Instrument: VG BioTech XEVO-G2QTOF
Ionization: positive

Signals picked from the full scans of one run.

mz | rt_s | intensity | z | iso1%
794.563 | 711 | 7.3e2 | - | -
748.425 | 711 | 6.9e2 | 1 | 49
587.475 | 711 | 3.7e2 | - | -
289.138 | 711 | 5.5e2 | - | -
809.419 | 711 | 5.1e2 | - | -
766.550 | 711 | 4.9e2 | - | -
146.980 | 711 | 8.9e2 | - | -
845.598 | 711 | 4.8e2 | - | -
766.535 | 711 | 7.0e2 | - | -
794.589 | 711 | 4.3e2 | - | -
748.447 | 711 | 3.7e2 | - | -
289.144 | 711 | 4.6e2 | - | -
821.621 | 712 | 4.2e2 | 1 | 41
766.503 | 712 | 4.1e2 | - | -
587.468 | 712 | 3.8e2 | - | -
748.399 | 712 | 6.8e2 | - | -
789.430 | 712 | 4.1e2 | - | -
881.447 | 712 | 3.7e2 | - | -
883.436 | 712 | 5.4e2 | - | -
849.448 | 712 | 5.4e2 | 1 | 62
749.404 | 712 | 4.0e2 | - | -
810.416 | 712 | 3.8e2 | - | -
236.140 | 712 | 3.7e2 | - | -
769.380 | 712 | 1.1e3 | - | -
797.519 | 712 | 3.9e2 | - | -
846.584 | 712 | 4.1e2 | - | -
809.407 | 712 | 7.6e2 | - | -
335.259 | 713 | 7.7e2 | - | -
769.368 | 713 | 1.0e3 | - | -
789.463 | 713 | 8.2e2 | - | -
104.105 | 713 | 4.7e2 | - | -
849.462 | 713 | 4.7e2 | - | -
749.426 | 713 | 4.1e2 | - | -
681.321 | 713 | 3.9e2 | - | -
794.572 | 713 | 8.2e2 | - | -
766.525 | 713 | 5.1e2 | - | -
708.392 | 713 | 7.0e2 | - | -
788.493 | 713 | 5.9e2 | - | -
749.410 | 713 | 3.7e2 | 1 | 44
748.394 | 713 | 5.9e2 | - | -
354.409 | 713 | 5.4e2 | - | -
816.527 | 714 | 4.7e2 | - | -
254.150 | 714 | 3.7e2 | - | -
766.509 | 714 | 4.4e2 | - | -
245.123 | 714 | 3.7e2 | - | -
790.461 | 714 | 4.3e2 | - | -
789.437 | 714 | 5.6e2 | - | -
1112.864 | 714 | 4.0e2 | - | -
770.391 | 714 | 3.9e2 | - | -
171.148 | 714 | 6.1e2 | - | -
821.607 | 714 | 5.5e2 | - | -
883.427 | 714 | 3.7e2 | - | -
859.591 | 714 | 4.1e2 | - | -
809.414 | 714 | 6.9e2 | - | -
849.434 | 714 | 6.0e2 | - | -
289.138 | 714 | 4.4e2 | - | -
615.488 | 714 | 4.1e2 | 1 | 34
708.378 | 714 | 8.8e2 | - | -
228.198 | 714 | 6.1e2 | 1 | 20
321.320 | 715 | 9.0e2 | - | -
788.499 | 715 | 3.9e2 | - | -
153.138 | 715 | 6.9e2 | - | -
788.481 | 715 | 7.8e2 | - | -
228.193 | 715 | 5.6e2 | - | -
845.583 | 715 | 4.8e2 | - | -
809.406 | 715 | 5.1e2 | - | -
849.420 | 715 | 4.2e2 | - | -
789.450 | 715 | 8.2e2 | 1 | 36
788.465 | 715 | 1.0e3 | - | -
821.574 | 715 | 4.5e2 | - | -
849.449 | 716 | 4.3e2 | - | -
845.593 | 716 | 4.1e2 | - | -
748.423 | 716 | 8.5e2 | - | -
124.086 | 716 | 5.0e2 | - | -
707.407 | 716 | 4.7e2 | - | -
228.196 | 716 | 5.0e2 | - | -
821.609 | 716 | 3.9e2 | - | -
766.515 | 716 | 4.8e2 | - | -
289.146 | 716 | 4.0e2 | - | -
340.355 | 716 | 3.7e2 | - | -
849.430 | 716 | 5.4e2 | - | -
816.477 | 716 | 4.4e2 | - | -
749.417 | 716 | 4.1e2 | - | -
349.173 | 716 | 4.0e2 | - | -
354.410 | 716 | 6.6e2 | 1 | 29
708.387 | 716 | 6.1e2 | 1 | 53
747.398 | 717 | 8.7e2 | - | -
787.481 | 717 | 6.8e2 | - | -
969.656 | 718 | 4.7e2 | - | -
335.192 | 718 | 3.8e2 | - | -
365.172 | 718 | 3.9e2 | - | -
881.592 | 718 | 1.1e3 | - | -
816.491 | 718 | 3.6e2 | - | -
926.651 | 718 | 4.3e2 | - | -
708.385 | 718 | 3.9e2 | - | -
613.492 | 719 | 6.0e2 | - | -
236.143 | 719 | 4.1e2 | - | -
882.595 | 719 | 6.5e2 | 1 | 30
927.615 | 719 | 4.2e2 | - | -
749.516 | 719 | 7.7e2 | - | -
926.624 | 719 | 7.0e2 | - | -
707.369 | 719 | 5.4e2 | - | -
335.200 | 719 | 4.6e2 | - | -
925.650 | 719 | 7.4e2 | - | -
838.570 | 719 | 6.2e2 | - | -
769.375 | 719 | 3.8e2 | - | -
925.611 | 720 | 1.0e3 | - | -
705.492 | 720 | 9.6e2 | - | -
153.141 | 720 | 6.8e2 | - | -
794.550 | 720 | 5.7e2 | 1 | 30
354.405 | 720 | 3.6e2 | - | -
839.584 | 720 | 4.1e2 | - | -
335.195 | 720 | 3.8e2 | - | -
837.553 | 720 | 8.7e2 | - | -
837.583 | 720 | 1.1e3 | - | -
707.382 | 720 | 3.9e2 | - | -
349.178 | 720 | 4.5e2 | - | -
338.337 | 721 | 8.4e2 | - | -
236.962 | 721 | 3.6e2 | - | -
794.532 | 721 | 4.7e2 | - | -
335.188 | 721 | 3.8e2 | - | -
925.627 | 721 | 1.1e3 | 1 | 47
661.467 | 721 | 7.9e2 | - | -
772.609 | 721 | 4.0e2 | - | -
814.488 | 721 | 7.6e2 | - | -
793.576 | 721 | 4.5e2 | - | -
684.555 | 721 | 3.7e2 | - | -
793.557 | 722 | 1.1e3 | - | -
335.202 | 722 | 3.8e2 | - | -
793.531 | 722 | 9.9e2 | - | -
706.487 | 722 | 4.8e2 | - | -
153.134 | 722 | 4.1e2 | - | -
124.088 | 722 | 3.9e2 | - | -
289.141 | 722 | 6.5e2 | - | -
171.149 | 722 | 6.3e2 | - | -
795.550 | 722 | 3.8e2 | - | -
617.434 | 722 | 8.4e2 | - | -
349.183 | 722 | 4.3e2 | - | -
837.559 | 722 | 8.6e2 | - | -
146.977 | 722 | 5.3e2 | - | -
130.159 | 722 | 7.2e2 | - | -
573.409 | 722 | 4.7e2 | 1 | 53
662.467 | 722 | 4.5e2 | - | -
640.537 | 722 | 4.7e2 | - | -
838.562 | 723 | 4.4e2 | - | -
926.635 | 723 | 3.7e2 | - | -
661.449 | 723 | 5.5e2 | - | -
728.603 | 723 | 4.4e2 | - | -
254.156 | 723 | 3.9e2 | - | -
837.588 | 723 | 6.1e2 | - | -
882.607 | 723 | 4.7e2 | - | -
349.174 | 723 | 4.1e2 | - | -
661.470 | 723 | 1.0e3 | - | -
705.511 | 723 | 4.8e2 | - | -
335.198 | 723 | 6.4e2 | - | -
529.382 | 723 | 4.3e2 | - | -
365.166 | 723 | 3.6e2 | - | -
338.338 | 724 | 6.6e2 | - | -
814.499 | 724 | 3.9e2 | - | -
882.590 | 724 | 5.9e2 | - | -
750.520 | 724 | 3.9e2 | - | -
661.469 | 724 | 8.7e2 | - | -
813.499 | 724 | 6.2e2 | - | -
596.513 | 724 | 4.6e2 | - | -
236.144 | 724 | 3.9e2 | - | -
794.538 | 724 | 4.9e2 | - | -
124.090 | 724 | 4.1e2 | - | -
573.419 | 724 | 6.8e2 | - | -
838.582 | 724 | 6.8e2 | - | -
171.149 | 725 | 6.0e2 | - | -
529.395 | 725 | 5.6e2 | - | -
485.361 | 725 | 4.4e2 | - | -
814.484 | 725 | 3.8e2 | - | -
793.558 | 725 | 7.9e2 | - | -
684.563 | 725 | 4.3e2 | - | -
254.157 | 725 | 3.9e2 | - | -
661.464 | 725 | 8.7e2 | 1 | 35
242.282 | 725 | 3.6e2 | - | -
354.407 | 725 | 4.8e2 | - | -
335.203 | 725 | 4.5e2 | - | -
128.107 | 725 | 3.8e2 | - | -
617.440 | 725 | 7.8e2 | - | -
882.587 | 725 | 4.2e2 | - | -
749.512 | 725 | 7.3e2 | - | -
367.190 | 726 | 3.9e2 | - | -
881.599 | 726 | 4.7e2 | 1 | 76
529.381 | 726 | 3.9e2 | - | -
728.590 | 726 | 3.8e2 | - | -
171.153 | 726 | 4.8e2 | - | -
338.337 | 726 | 3.9e2 | - | -
925.642 | 726 | 4.4e2 | - | -
441.335 | 726 | 3.9e2 | - | -
335.200 | 726 | 5.1e2 | - | -
661.468 | 726 | 5.0e2 | 1 | 54
351.190 | 727 | 4.7e2 | - | -
234.963 | 727 | 4.4e2 | - | -
926.624 | 727 | 4.1e2 | - | -
142.122 | 727 | 7.5e2 | - | -
813.499 | 727 | 3.8e2 | - | -
124.087 | 727 | 5.4e2 | - | -
